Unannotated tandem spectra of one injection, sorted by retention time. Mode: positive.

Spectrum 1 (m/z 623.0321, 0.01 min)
m/z | norm. int.
----- | -----
226.973 | 47
245.938 | 44
248.983 | 43
269.939 | 57
289.941 | 55
290.928 | 69
291.937 | 40
329.957 | 53
331.954 | 109
333.950 | 55
351.960 | 126
352.020 | 47
353.958 | 73
371.966 | 72
373.964 | 61
393.971 | 170
395.964 | 55
413.975 | 155
414.975 | 36
415.973 | 169
455.987 | 233
456.992 | 39
457.981 | 84
475.992 | 211
477.989 | 414
478.985 | 46
494.007 | 55
496.000 | 37
519.989 | 50
540.007 | 999
541.010 | 104
558.018 | 322
559.027 | 95
623.033 | 853

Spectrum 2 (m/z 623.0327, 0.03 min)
m/z | norm. int.
----- | -----
99.997 | 43
125.992 | 51
168.005 | 58
188.005 | 42
248.979 | 46
269.938 | 38
287.950 | 56
289.947 | 102
290.927 | 49
292.922 | 38
310.938 | 50
329.954 | 50
331.954 | 97
349.964 | 40
351.961 | 104
352.942 | 45
353.959 | 112
354.939 | 40
371.971 | 39
373.961 | 43
393.972 | 105
395.969 | 50
413.975 | 96
414.969 | 57
415.975 | 103
416.952 | 45
455.987 | 152
457.991 | 58
475.994 | 151
477.989 | 374
495.996 | 53
540.007 | 870
541.011 | 109
558.018 | 322
559.021 | 51
623.032 | 999

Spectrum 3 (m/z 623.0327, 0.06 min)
m/z | norm. int.
----- | -----
186.961 | 63
289.943 | 95
290.931 | 62
291.936 | 76
292.925 | 52
331.955 | 133
333.950 | 58
393.974 | 177
395.966 | 51
413.981 | 202
415.976 | 113
455.988 | 134
457.982 | 84
475.994 | 282
477.990 | 336
478.989 | 111
540.006 | 958
541.009 | 160
558.020 | 418
559.019 | 53
623.032 | 999

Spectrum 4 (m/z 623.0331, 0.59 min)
m/z | norm. int.
----- | -----
125.991 | 45
185.947 | 44
188.005 | 37
243.936 | 35
247.937 | 33
248.985 | 44
269.935 | 32
287.947 | 32
289.942 | 97
290.930 | 33
291.942 | 41
311.947 | 55
329.954 | 31
331.952 | 92
332.934 | 68
351.962 | 100
354.945 | 62
373.966 | 44
391.974 | 51
393.970 | 147
394.967 | 33
411.977 | 43
413.979 | 121
415.970 | 116
455.988 | 172
457.978 | 83
475.994 | 153
477.991 | 445
478.984 | 43
494.004 | 41
540.007 | 860
541.009 | 64
558.018 | 329
559.013 | 34
602.014 | 45
623.033 | 999

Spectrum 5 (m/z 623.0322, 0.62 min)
m/z | norm. int.
----- | -----
168.004 | 35
204.974 | 55
248.001 | 36
267.943 | 62
268.921 | 55
274.932 | 40
287.949 | 40
289.943 | 48
290.930 | 43
291.939 | 42
309.957 | 43
329.955 | 50
331.956 | 66
349.957 | 43
351.964 | 74
352.945 | 38
353.955 | 57
373.961 | 72
393.973 | 216
395.969 | 47
413.980 | 97
415.973 | 165
455.986 | 168
457.986 | 56
475.995 | 177
476.992 | 41
477.990 | 338
478.990 | 44
538.010 | 44
540.007 | 770
541.011 | 130
558.016 | 314
623.032 | 999

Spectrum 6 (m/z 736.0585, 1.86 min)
m/z | norm. int.
----- | -----
111.881 | 113
115.036 | 148
251.006 | 107
334.887 | 111
357.843 | 98
366.016 | 83
368.778 | 56
389.911 | 94
430.832 | 103
468.908 | 120
480.951 | 113
482.906 | 60
516.867 | 73
527.864 | 107
548.760 | 75
562.796 | 86
571.953 | 96
572.742 | 90
576.373 | 103
587.922 | 128
603.056 | 124
622.032 | 51
628.754 | 66
643.749 | 60
644.010 | 999
645.004 | 201
646.011 | 56
650.318 | 73
671.123 | 60
695.949 | 66
710.508 | 83
730.915 | 88

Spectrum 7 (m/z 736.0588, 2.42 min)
m/z | norm. int.
----- | -----
96.945 | 94
115.035 | 186
260.106 | 111
357.238 | 74
377.014 | 101
382.932 | 60
384.817 | 77
413.268 | 77
431.017 | 57
450.923 | 99
454.793 | 49
469.911 | 77
495.789 | 70
510.957 | 65
538.872 | 47
546.820 | 90
550.083 | 50
569.132 | 64
572.471 | 70
584.788 | 57
597.684 | 131
599.833 | 49
602.031 | 59
604.893 | 92
613.863 | 80
614.690 | 84
622.020 | 69
622.066 | 106
639.776 | 67
644.011 | 999
645.017 | 153
645.505 | 74
646.006 | 57
646.996 | 49
649.988 | 49
698.010 | 62

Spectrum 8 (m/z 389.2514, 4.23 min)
m/z | norm. int.
----- | -----
121.064 | 112
123.117 | 146
133.101 | 137
145.054 | 105
146.049 | 88
149.024 | 999
159.061 | 98
159.081 | 114
182.997 | 130
184.185 | 114
198.982 | 123
200.063 | 105
200.147 | 128
201.872 | 142
202.111 | 262
203.052 | 118
203.097 | 109
205.130 | 244
206.856 | 93
222.121 | 118
228.118 | 105
231.091 | 142
241.119 | 130
260.957 | 91
270.931 | 118
271.193 | 146
272.114 | 128
282.100 | 91
311.930 | 91
312.147 | 100
331.209 | 100
334.193 | 121
334.953 | 116
342.246 | 98
371.102 | 125
389.253 | 142

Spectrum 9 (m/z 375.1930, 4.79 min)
m/z | norm. int.
----- | -----
95.084 | 171
97.015 | 179
98.975 | 137
107.957 | 150
109.108 | 153
123.113 | 155
138.018 | 200
143.118 | 211
156.099 | 145
166.994 | 153
168.029 | 134
177.129 | 274
179.129 | 150
182.191 | 134
188.958 | 132
193.001 | 134
202.123 | 150
207.128 | 140
208.176 | 280
210.184 | 999
211.187 | 345
225.042 | 243
227.182 | 137
227.968 | 171
229.809 | 137
229.926 | 140
243.058 | 137
256.032 | 148
258.154 | 132
278.071 | 132
281.067 | 227
294.145 | 195
299.079 | 129
299.195 | 171
304.194 | 161
373.215 | 150

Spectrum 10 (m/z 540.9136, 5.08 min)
m/z | norm. int.
----- | -----
121.028 | 32
153.000 | 310
154.008 | 31
181.066 | 54
182.072 | 70
200.001 | 34
200.953 | 121
201.955 | 42
202.954 | 67
209.059 | 49
210.068 | 324
211.072 | 165
214.950 | 31
228.022 | 32
232.925 | 49
274.031 | 35
285.082 | 32
352.948 | 572
353.949 | 202
354.946 | 644
355.945 | 153
361.080 | 33
378.025 | 44
379.033 | 999
380.035 | 213
381.031 | 758
382.035 | 141
383.040 | 31
438.128 | 35
442.929 | 75
444.925 | 233
446.927 | 106
459.952 | 39
460.946 | 33
538.920 | 192
540.913 | 333

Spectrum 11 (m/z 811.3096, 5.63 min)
m/z | norm. int.
----- | -----
136.075 | 42
151.010 | 35
172.992 | 28
173.057 | 27
184.076 | 46
229.143 | 36
233.187 | 29
248.054 | 35
265.786 | 30
304.986 | 34
314.889 | 29
360.122 | 40
393.424 | 30
402.716 | 26
409.162 | 86
411.153 | 36
425.137 | 999
425.193 | 28
426.140 | 219
427.134 | 109
429.846 | 29
440.820 | 27
493.778 | 35
510.144 | 27
522.011 | 33
522.952 | 29
567.062 | 26
606.551 | 29
624.955 | 27
635.329 | 46
655.824 | 30
662.945 | 26
665.188 | 30
675.058 | 27
708.977 | 30
721.016 | 26

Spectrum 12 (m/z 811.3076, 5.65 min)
m/z | norm. int.
----- | -----
105.070 | 42
136.080 | 34
151.005 | 42
219.147 | 34
250.965 | 34
297.856 | 37
300.896 | 45
339.299 | 38
405.013 | 41
409.172 | 33
410.172 | 33
422.213 | 45
423.179 | 34
425.088 | 44
425.137 | 999
426.139 | 208
427.135 | 134
428.128 | 42
428.152 | 77
468.796 | 37
474.828 | 34
478.156 | 53
524.690 | 33
532.707 | 34
537.231 | 42
551.039 | 33
552.805 | 48
569.014 | 34
611.000 | 44
627.068 | 34
634.032 | 39
665.029 | 40
696.882 | 38
717.146 | 39
718.313 | 38
722.982 | 41

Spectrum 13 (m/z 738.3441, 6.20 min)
m/z | norm. int.
----- | -----
86.097 | 92
123.042 | 72
129.095 | 67
129.110 | 70
151.008 | 62
155.030 | 67
164.008 | 68
176.053 | 63
185.130 | 60
191.112 | 67
197.127 | 63
211.051 | 75
219.079 | 60
219.153 | 68
277.134 | 88
316.164 | 70
324.147 | 80
332.162 | 91
348.047 | 73
379.884 | 88
406.430 | 68
409.059 | 79
424.685 | 87
436.240 | 60
436.319 | 60
437.142 | 67
437.193 | 999
438.196 | 486
439.199 | 179
441.826 | 66
452.033 | 63
452.160 | 61
506.330 | 65
600.515 | 70
640.067 | 72
697.165 | 68

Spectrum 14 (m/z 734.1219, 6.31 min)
m/z | norm. int.
----- | -----
109.949 | 93
169.020 | 135
184.074 | 218
199.125 | 166
241.118 | 95
273.134 | 135
277.213 | 151
293.218 | 129
302.865 | 115
314.272 | 133
342.279 | 122
352.945 | 107
430.249 | 104
458.519 | 160
468.129 | 104
481.260 | 133
485.315 | 115
499.821 | 162
509.731 | 91
541.006 | 124
548.108 | 131
577.958 | 95
589.558 | 98
590.923 | 100
591.533 | 149
591.575 | 102
592.518 | 124
644.007 | 999
644.727 | 100
645.014 | 173
663.036 | 127
664.050 | 93
675.083 | 91
696.362 | 111
713.008 | 109
725.555 | 95

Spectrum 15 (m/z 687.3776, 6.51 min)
m/z | norm. int.
----- | -----
119.029 | 61
133.084 | 82
216.121 | 139
225.168 | 62
239.239 | 55
261.265 | 73
273.065 | 61
276.192 | 61
282.280 | 119
290.183 | 69
300.290 | 58
303.128 | 78
308.198 | 57
317.144 | 66
322.269 | 51
323.160 | 76
324.156 | 57
333.111 | 59
335.153 | 77
336.161 | 61
353.161 | 286
354.165 | 64
355.171 | 70
367.157 | 57
391.082 | 64
408.160 | 68
409.190 | 999
410.196 | 239
411.200 | 91
412.694 | 68
413.266 | 75
465.380 | 68
563.144 | 75
579.005 | 58
613.312 | 56
685.458 | 54

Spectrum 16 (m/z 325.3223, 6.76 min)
m/z | norm. int.
----- | -----
83.084 | 77
91.058 | 116
97.058 | 75
111.090 | 138
111.115 | 102
128.095 | 114
141.111 | 132
142.109 | 112
149.011 | 112
163.037 | 110
175.068 | 106
175.118 | 132
181.018 | 136
183.118 | 104
210.959 | 53
226.862 | 59
239.227 | 85
256.277 | 124
307.298 | 69
308.300 | 106
310.312 | 315
325.321 | 999

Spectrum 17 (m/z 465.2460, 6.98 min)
m/z | norm. int.
----- | -----
111.113 | 106
115.070 | 91
123.121 | 93
128.950 | 75
142.952 | 122
146.169 | 73
151.074 | 91
176.109 | 108
180.956 | 80
184.066 | 91
196.985 | 69
239.999 | 99
240.132 | 73
254.939 | 69
283.936 | 66
287.083 | 122
308.289 | 104
309.847 | 88
322.704 | 110
326.174 | 108
327.291 | 82
328.101 | 82
328.292 | 93
329.203 | 148
330.933 | 77
337.109 | 73
343.217 | 93
347.210 | 69
351.162 | 88
355.223 | 68
362.203 | 77
385.293 | 115
386.288 | 75
421.822 | 97
436.148 | 71
465.245 | 999

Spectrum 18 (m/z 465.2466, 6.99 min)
m/z | norm. int.
----- | -----
80.945 | 98
93.070 | 196
96.056 | 143
98.983 | 119
130.109 | 96
149.128 | 83
163.113 | 107
173.023 | 100
176.096 | 132
193.084 | 126
211.095 | 117
216.887 | 83
229.212 | 119
237.098 | 81
264.996 | 98
269.177 | 117
276.783 | 94
296.292 | 115
297.338 | 87
308.785 | 83
312.252 | 92
315.937 | 119
327.285 | 243
327.326 | 98
332.983 | 94
350.008 | 124
360.212 | 81
364.370 | 98
389.252 | 89
407.124 | 124
410.818 | 83
414.683 | 87
421.185 | 130
450.366 | 96
463.354 | 102
465.245 | 999

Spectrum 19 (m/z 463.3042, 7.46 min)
m/z | norm. int.
----- | -----
124.083 | 105
127.036 | 105
161.907 | 91
164.930 | 115
169.022 | 97
199.091 | 141
218.080 | 63
234.978 | 93
267.162 | 101
275.201 | 97
277.935 | 119
305.173 | 83
315.189 | 103
315.291 | 115
316.249 | 107
318.217 | 103
319.236 | 73
320.291 | 105
326.170 | 83
331.259 | 115
333.201 | 149
334.182 | 77
337.153 | 85
345.227 | 79
348.972 | 103
357.144 | 71
366.411 | 73
372.221 | 103
377.208 | 101
381.300 | 151
392.210 | 85
406.198 | 103
430.217 | 87
435.307 | 79
447.300 | 123
463.304 | 999

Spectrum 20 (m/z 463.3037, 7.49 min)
m/z | norm. int.
----- | -----
105.048 | 96
120.998 | 57
134.102 | 60
183.829 | 88
189.070 | 95
200.094 | 73
203.060 | 86
209.029 | 85
213.009 | 85
225.039 | 75
238.959 | 68
254.932 | 51
293.126 | 55
293.303 | 72
301.151 | 77
307.006 | 85
307.204 | 88
310.162 | 65
312.902 | 80
328.112 | 73
335.003 | 67
359.401 | 67
377.201 | 86
382.142 | 67
391.211 | 67
391.907 | 72
392.998 | 91
394.351 | 72
403.027 | 68
406.262 | 91
407.116 | 95
408.111 | 59
421.316 | 55
431.182 | 62
461.328 | 65
463.301 | 999

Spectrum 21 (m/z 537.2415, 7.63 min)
m/z | norm. int.
----- | -----
95.858 | 160
123.117 | 157
136.054 | 153
152.104 | 203
195.109 | 179
199.021 | 999
200.021 | 141
202.109 | 150
213.023 | 205
217.198 | 126
219.186 | 145
226.043 | 119
233.190 | 122
252.141 | 129
255.174 | 126
288.064 | 114
321.131 | 336
321.169 | 119
322.132 | 167
323.215 | 165
325.205 | 131
331.704 | 138
348.950 | 119
368.129 | 539
369.135 | 258
394.339 | 129
416.256 | 119
422.210 | 122
422.280 | 160
435.809 | 114
442.307 | 122
443.246 | 210
444.270 | 119
445.219 | 126
490.244 | 567
537.234 | 417

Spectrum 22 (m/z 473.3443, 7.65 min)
m/z | norm. int.
----- | -----
85.105 | 121
115.083 | 97
155.011 | 101
160.078 | 80
187.148 | 99
211.054 | 112
217.019 | 84
251.056 | 140
259.165 | 88
292.028 | 52
301.144 | 73
301.276 | 75
303.162 | 97
317.795 | 73
339.380 | 90
342.857 | 80
353.184 | 71
355.328 | 110
358.200 | 65
359.794 | 99
393.191 | 60
436.091 | 73
458.259 | 77
468.800 | 90
470.722 | 54
471.339 | 86
471.386 | 93
473.346 | 999

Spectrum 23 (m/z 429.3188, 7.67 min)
m/z | norm. int.
----- | -----
93.074 | 69
97.100 | 167
106.063 | 76
126.057 | 61
144.078 | 54
154.133 | 52
162.940 | 69
166.043 | 47
168.086 | 58
170.094 | 62
184.069 | 45
197.940 | 54
202.107 | 47
207.105 | 51
209.044 | 58
214.089 | 62
219.062 | 45
233.151 | 52
265.099 | 70
269.970 | 70
300.862 | 44
311.291 | 77
337.175 | 44
343.265 | 51
344.227 | 51
348.296 | 46
350.288 | 50
354.197 | 60
355.309 | 59
358.242 | 68
378.367 | 53
385.320 | 55
393.093 | 80
426.818 | 57
427.109 | 51
429.320 | 999

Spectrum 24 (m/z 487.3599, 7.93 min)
m/z | norm. int.
----- | -----
95.085 | 244
95.110 | 173
136.055 | 125
144.105 | 102
207.094 | 82
212.101 | 121
218.116 | 134
226.150 | 112
234.939 | 102
254.149 | 121
265.132 | 159
269.141 | 98
271.039 | 157
278.134 | 127
295.084 | 114
301.193 | 80
304.139 | 134
342.931 | 80
345.224 | 127
355.107 | 107
365.210 | 107
369.278 | 96
371.141 | 102
376.175 | 121
423.212 | 73
428.314 | 121
472.337 | 134
487.360 | 999

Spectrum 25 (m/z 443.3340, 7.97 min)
m/z | norm. int.
----- | -----
92.060 | 108
105.070 | 115
108.081 | 91
122.961 | 84
134.093 | 63
144.078 | 120
163.108 | 166
168.080 | 70
168.119 | 93
170.115 | 72
184.074 | 135
193.919 | 82
209.823 | 52
210.111 | 89
210.146 | 96
219.174 | 65
221.111 | 72
231.103 | 115
236.098 | 80
237.150 | 122
262.140 | 117
283.126 | 66
300.258 | 80
330.934 | 49
336.176 | 73
337.204 | 119
341.316 | 84
357.144 | 101
365.297 | 73
366.415 | 68
385.226 | 110
424.312 | 93
429.442 | 79
437.171 | 84
441.413 | 52
443.334 | 999

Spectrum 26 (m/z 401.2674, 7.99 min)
m/z | norm. int.
----- | -----
80.925 | 110
90.063 | 110
109.100 | 130
113.966 | 149
115.961 | 81
119.083 | 132
121.107 | 130
132.091 | 81
139.109 | 127
155.090 | 110
195.115 | 72
210.968 | 86
213.107 | 110
253.199 | 81
254.073 | 125
256.000 | 125
287.177 | 112
296.228 | 97
321.199 | 132
339.340 | 92
351.897 | 83
365.158 | 68
366.413 | 334
367.412 | 105
391.200 | 59
396.359 | 61
397.658 | 97
399.307 | 999
401.266 | 112

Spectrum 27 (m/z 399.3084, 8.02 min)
m/z | norm. int.
----- | -----
88.869 | 113
102.093 | 111
105.957 | 75
109.098 | 76
121.101 | 80
124.997 | 101
129.059 | 76
130.058 | 78
130.999 | 94
133.103 | 70
135.115 | 91
139.081 | 88
153.099 | 51
169.017 | 50
172.950 | 80
184.066 | 71
194.166 | 83
228.975 | 63
237.956 | 55
268.929 | 48
339.153 | 45
340.348 | 89
343.210 | 76
397.213 | 88
397.230 | 45
397.244 | 86
397.401 | 38
399.308 | 999

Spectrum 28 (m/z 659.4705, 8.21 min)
m/z | norm. int.
----- | -----
120.081 | 48
126.064 | 43
137.098 | 62
146.980 | 46
149.082 | 56
183.131 | 50
184.169 | 98
185.100 | 53
199.178 | 40
211.112 | 55
211.994 | 55
233.166 | 51
267.188 | 40
318.204 | 66
319.222 | 41
351.177 | 42
366.198 | 43
378.309 | 42
379.269 | 46
387.297 | 45
394.229 | 44
414.279 | 50
428.269 | 51
439.213 | 58
496.259 | 52
500.381 | 42
501.387 | 43
516.282 | 47
521.453 | 44
546.387 | 189
547.480 | 54
550.275 | 51
553.328 | 41
567.010 | 43
657.407 | 51
659.471 | 999

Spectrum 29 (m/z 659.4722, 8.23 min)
m/z | norm. int.
----- | -----
95.085 | 119
126.050 | 85
165.022 | 90
254.209 | 85
264.271 | 93
282.845 | 100
306.251 | 78
327.137 | 98
334.177 | 88
363.301 | 76
367.230 | 83
370.161 | 95
373.270 | 98
404.286 | 119
412.210 | 78
433.290 | 93
433.302 | 86
436.204 | 98
458.323 | 80
472.163 | 81
486.560 | 98
495.262 | 173
503.311 | 95
514.202 | 83
519.286 | 97
521.453 | 154
524.421 | 107
534.213 | 80
546.382 | 207
546.425 | 112
547.401 | 78
551.332 | 88
584.341 | 81
607.390 | 166
623.584 | 78
659.471 | 999

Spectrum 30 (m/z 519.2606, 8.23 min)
m/z | norm. int.
----- | -----
82.906 | 119
97.074 | 109
142.966 | 105
148.994 | 111
154.077 | 99
170.977 | 113
181.018 | 85
193.178 | 115
213.127 | 97
223.099 | 97
251.103 | 93
255.244 | 77
274.262 | 99
281.142 | 95
307.105 | 99
315.154 | 101
335.335 | 125
347.347 | 121
360.333 | 109
363.172 | 103
364.181 | 117
373.307 | 99
376.371 | 91
381.160 | 113
381.653 | 77
388.339 | 77
392.939 | 81
402.365 | 115
421.255 | 85
437.425 | 81
442.253 | 81
457.324 | 99
461.965 | 91
516.246 | 89
517.376 | 113
519.260 | 999

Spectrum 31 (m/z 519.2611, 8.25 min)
m/z | norm. int.
----- | -----
67.920 | 80
136.050 | 49
144.064 | 106
179.076 | 54
284.181 | 95
294.312 | 46
307.114 | 55
308.118 | 62
332.313 | 74
335.331 | 60
338.304 | 67
346.063 | 43
353.263 | 49
361.338 | 54
363.177 | 70
365.289 | 55
368.358 | 41
371.302 | 47
381.238 | 49
407.169 | 67
417.169 | 32
419.246 | 76
433.878 | 80
442.219 | 51
457.345 | 68
473.326 | 51
486.227 | 68
490.176 | 55
502.407 | 59
517.328 | 39
519.261 | 999

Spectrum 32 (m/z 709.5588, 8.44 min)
m/z | norm. int.
----- | -----
57.996 | 41
164.150 | 33
184.073 | 129
185.078 | 37
185.160 | 47
186.076 | 49
219.178 | 35
230.243 | 43
244.057 | 52
261.111 | 36
293.688 | 34
307.302 | 45
321.003 | 44
335.987 | 47
345.050 | 37
347.188 | 50
349.258 | 34
352.277 | 43
353.266 | 999
354.268 | 239
354.325 | 39
355.272 | 73
357.148 | 34
377.315 | 43
378.326 | 60
379.164 | 39
379.283 | 859
379.385 | 36
380.285 | 199
381.288 | 101
383.243 | 34
409.249 | 39
511.249 | 34
565.570 | 35
628.354 | 36
706.624 | 39

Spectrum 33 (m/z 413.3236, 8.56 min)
m/z | norm. int.
----- | -----
125.061 | 144
126.108 | 125
130.036 | 69
145.082 | 129
153.056 | 287
154.054 | 129
154.904 | 106
162.084 | 171
184.074 | 114
185.073 | 94
191.112 | 100
200.966 | 100
225.141 | 65
237.119 | 98
246.039 | 146
251.195 | 83
256.108 | 75
259.040 | 75
264.265 | 71
277.150 | 87
286.305 | 100
295.158 | 100
299.277 | 106
302.156 | 123
327.075 | 114
337.215 | 98
338.224 | 77
353.109 | 81
357.666 | 67
413.322 | 999

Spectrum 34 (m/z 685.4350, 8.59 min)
m/z | norm. int.
----- | -----
87.044 | 55
99.084 | 62
117.090 | 64
119.094 | 83
125.023 | 55
135.006 | 61
136.122 | 75
178.112 | 73
184.074 | 139
205.107 | 68
221.138 | 70
237.086 | 68
310.169 | 55
312.133 | 59
326.205 | 60
331.143 | 61
342.272 | 55
343.221 | 73
353.274 | 62
369.144 | 70
371.773 | 55
379.286 | 130
405.345 | 61
453.256 | 60
496.276 | 59
547.471 | 120
548.485 | 117
565.477 | 56
590.571 | 56
606.527 | 55
629.357 | 57
648.625 | 55
664.468 | 60
681.413 | 59
683.507 | 65
685.436 | 999

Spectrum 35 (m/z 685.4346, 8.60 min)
m/z | norm. int.
----- | -----
95.083 | 74
111.117 | 84
147.050 | 83
149.135 | 90
157.091 | 68
161.063 | 63
184.075 | 121
235.115 | 89
249.173 | 86
252.267 | 68
262.191 | 76
310.327 | 66
312.906 | 68
316.185 | 66
330.164 | 83
333.248 | 89
341.735 | 79
353.143 | 73
374.295 | 83
379.288 | 74
380.159 | 87
440.190 | 66
496.272 | 63
524.949 | 77
543.399 | 64
552.342 | 60
553.330 | 64
590.435 | 71
608.386 | 61
627.317 | 64
663.579 | 74
665.321 | 63
671.766 | 83
682.423 | 92
683.417 | 63
685.436 | 999

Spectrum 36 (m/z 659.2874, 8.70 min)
m/z | norm. int.
----- | -----
98.060 | 75
221.162 | 57
235.131 | 64
249.110 | 62
264.275 | 64
267.118 | 53
297.269 | 62
301.072 | 64
307.225 | 68
319.204 | 59
323.187 | 64
331.961 | 64
332.172 | 59
335.207 | 56
336.183 | 69
338.026 | 68
357.140 | 55
375.300 | 58
383.181 | 62
391.219 | 51
393.073 | 62
439.198 | 201
495.266 | 281
551.325 | 87
552.660 | 51
569.246 | 51
581.227 | 78
582.246 | 70
583.243 | 105
595.315 | 64
607.376 | 56
607.417 | 60
639.308 | 108
639.359 | 69
640.320 | 55
659.288 | 999

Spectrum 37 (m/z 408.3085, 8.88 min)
m/z | norm. int.
----- | -----
116.967 | 306
116.989 | 386
125.004 | 380
145.106 | 353
147.122 | 273
150.098 | 466
169.077 | 273
171.143 | 453
171.992 | 293
181.047 | 253
181.931 | 240
182.083 | 999
184.077 | 386
184.984 | 226
189.004 | 226
190.077 | 426
196.940 | 320
235.073 | 260
237.138 | 340
247.138 | 280
250.176 | 613
259.966 | 226
261.960 | 333
264.265 | 346
269.973 | 240
276.205 | 293
294.237 | 420
295.182 | 240
315.284 | 346
322.216 | 240
324.328 | 233
325.342 | 340
347.121 | 300
361.198 | 386
377.050 | 273
392.368 | 320

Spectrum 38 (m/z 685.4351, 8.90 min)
m/z | norm. int.
----- | -----
81.020 | 31
90.051 | 36
111.082 | 33
120.969 | 28
145.099 | 39
154.049 | 35
184.073 | 73
213.113 | 28
214.121 | 32
223.132 | 34
243.204 | 28
266.272 | 34
270.280 | 30
299.037 | 38
329.179 | 40
351.222 | 29
351.867 | 29
369.343 | 31
391.208 | 28
401.206 | 34
419.116 | 32
435.288 | 51
436.288 | 29
495.310 | 29
497.270 | 77
536.237 | 29
547.468 | 36
547.513 | 41
549.476 | 33
552.331 | 74
553.331 | 64
607.203 | 30
609.388 | 30
646.592 | 29
683.438 | 40
685.433 | 999

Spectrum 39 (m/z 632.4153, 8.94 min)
m/z | norm. int.
----- | -----
96.867 | 83
137.060 | 100
139.038 | 104
144.107 | 83
161.101 | 83
189.114 | 91
191.172 | 111
201.090 | 86
205.125 | 108
213.116 | 85
238.250 | 95
257.245 | 85
263.129 | 88
264.297 | 89
270.110 | 125
273.111 | 88
282.270 | 92
302.221 | 104
308.148 | 92
317.962 | 85
357.306 | 83
377.243 | 98
405.437 | 88
460.264 | 133
461.262 | 107
463.187 | 108
469.344 | 86
506.337 | 95
520.291 | 133
569.395 | 86
572.396 | 135
574.384 | 86
576.388 | 100
589.190 | 83
630.408 | 111
632.413 | 999

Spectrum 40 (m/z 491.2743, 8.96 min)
m/z | norm. int.
----- | -----
96.056 | 178
111.023 | 144
128.105 | 140
165.053 | 144
185.041 | 117
220.163 | 128
230.819 | 160
252.122 | 149
263.177 | 130
267.024 | 999
268.023 | 213
269.027 | 119
271.235 | 121
280.156 | 117
289.094 | 128
309.179 | 119
313.286 | 123
322.826 | 144
323.087 | 796
323.244 | 123
324.027 | 126
324.090 | 215
339.153 | 133
345.261 | 126
369.251 | 140
375.122 | 162
379.151 | 471
380.150 | 142
381.141 | 114
395.358 | 123
397.154 | 121
415.222 | 155
421.271 | 126
421.348 | 114
429.277 | 119
489.312 | 338

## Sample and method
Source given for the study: Homo sapiens
Instrument: maXis
Preparation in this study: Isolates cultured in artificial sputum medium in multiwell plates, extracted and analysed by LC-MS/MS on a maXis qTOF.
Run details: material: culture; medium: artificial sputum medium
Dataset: CF Strains ASM Media
